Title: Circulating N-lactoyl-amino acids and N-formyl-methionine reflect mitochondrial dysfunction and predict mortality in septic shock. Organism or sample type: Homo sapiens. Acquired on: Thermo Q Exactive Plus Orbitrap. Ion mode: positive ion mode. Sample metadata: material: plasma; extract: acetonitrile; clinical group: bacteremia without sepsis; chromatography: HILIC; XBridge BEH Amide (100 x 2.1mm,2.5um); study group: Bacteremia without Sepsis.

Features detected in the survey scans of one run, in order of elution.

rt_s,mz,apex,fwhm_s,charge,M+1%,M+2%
287,751.155,2.4e5,6,-,-,-
287,196.023,2.0e5,4,-,-,-
287,349.073,1.9e5,6,-,-,-
287,107.049,1.8e5,8,-,-,-
287,555.106,1.6e5,6,-,-,-
287,438.235,1.5e5,7,-,-,-
287,137.060,1.4e5,7,-,-,-
287,132.044,1.3e5,8,-,-,-
287,403.171,1.1e5,7,-,-,-
287,103.054,1.1e5,9,-,-,-
287,367.037,1.1e5,6,-,-,-
287,150.055,1.0e5,7,-,-,-
287,77.038,6.6e4,5,-,-,-
287,223.054,5.9e4,11,-,-,-
288,372.066,1.1e6,5,1,19,-
288,148.097,5.7e5,6,-,-,-
288,224.113,3.5e5,6,-,-,-
288,166.086,2.6e5,19,-,-,-
288,194.103,1.3e5,11,-,-,-
288,318.191,1.2e5,6,-,-,-
288,388.040,1.1e5,5,-,-,-
288,111.044,9.8e4,5,-,-,-
288,507.162,8.3e4,7,-,-,-
288,326.087,7.5e4,8,-,-,-
288,109.065,7.1e4,6,-,-,-
290,699.162,1.2e6,5,1,33,-
290,138.055,9.9e5,7,-,-,-
290,486.187,8.8e5,6,1,26,-
290,103.087,7.4e5,5,1,7,-
290,721.144,7.0e5,5,-,-,-
290,707.190,2.4e5,6,-,-,-
290,245.150,2.1e5,12,-,-,-
290,187.108,2.0e5,8,-,-,-
290,359.145,1.8e5,8,-,-,-
290,435.253,1.6e5,6,-,-,-
290,90.091,1.6e5,14,-,-,-
290,765.333,1.5e5,5,-,-,-
290,276.181,1.4e5,5,-,-,-
290,219.098,1.2e5,7,-,-,-
290,101.071,1.1e5,14,-,-,-
290,269.059,8.5e4,8,-,-,-
290,195.121,6.4e4,12,-,-,-
290,225.207,5.9e4,11,-,-,-
290,279.158,4.8e4,15,-,-,-
291,463.138,6.9e5,6,-,-,-
291,387.150,6.0e5,9,-,-,-
291,404.617,5.8e5,6,2,38,-
291,497.081,5.6e5,5,1,25,-
291,175.071,4.4e5,5,-,-,-
291,136.043,3.6e5,7,-,-,-
291,388.135,2.2e5,8,-,-,-
291,477.154,2.1e5,6,-,-,-
291,118.095,1.8e5,5,-,-,-
291,459.198,1.7e5,7,-,-,-
291,598.170,1.4e5,6,-,-,-
291,134.060,1.3e5,12,-,-,-
291,474.172,8.1e4,5,-,-,-
291,87.519,6.8e4,5,-,-,-
291,260.070,6.1e4,5,-,-,-
292,118.082,1.0e6,6,1,7,-
292,372.140,1.0e6,6,1,16,-
292,373.161,9.6e5,8,1,18,-
292,74.024,7.5e5,6,-,-,-
292,190.107,7.3e5,6,-,-,-
292,80.050,5.3e5,45,-,-,-
292,118.092,4.6e5,7,-,-,-
292,319.107,3.7e5,14,-,-,-
292,129.066,3.6e5,8,-,-,-
292,188.103,3.3e5,7,-,-,-
292,449.176,3.3e5,5,-,-,-
292,118.129,3.0e5,5,-,-,-
292,159.113,3.0e5,8,-,-,-
292,118.043,3.0e5,6,-,-,-
292,147.076,2.8e5,9,-,-,-
292,655.198,2.6e5,5,-,-,-
292,118.071,2.2e5,6,-,-,-
292,141.066,2.1e5,5,-,-,-
292,180.087,1.9e5,8,-,-,-
292,201.984,1.8e5,8,-,-,-
292,622.096,1.7e5,12,-,-,-
292,98.071,1.1e5,7,-,-,-
292,894.938,1.0e5,6,-,-,-
292,505.203,9.5e4,5,-,-,-
292,237.087,8.5e4,13,-,-,-
292,408.180,7.7e4,6,-,-,-
292,134.081,7.3e4,7,-,-,-
292,113.060,6.9e4,9,-,-,-
292,477.213,6.7e4,14,-,-,-
292,402.151,6.7e4,5,-,-,-
292,171.113,6.1e4,5,-,-,-
292,73.028,5.1e4,7,-,-,-
293,155.082,8.1e5,6,-,-,-
293,725.129,3.8e5,6,-,-,-
293,172.097,3.4e5,6,-,-,-
293,160.097,3.2e5,6,-,-,-
293,600.114,2.3e5,6,-,-,-
293,118.094,1.8e5,7,-,-,-
293,162.050,1.7e5,11,-,-,-
293,115.061,1.7e5,8,-,-,-
293,260.161,1.6e5,12,-,-,-
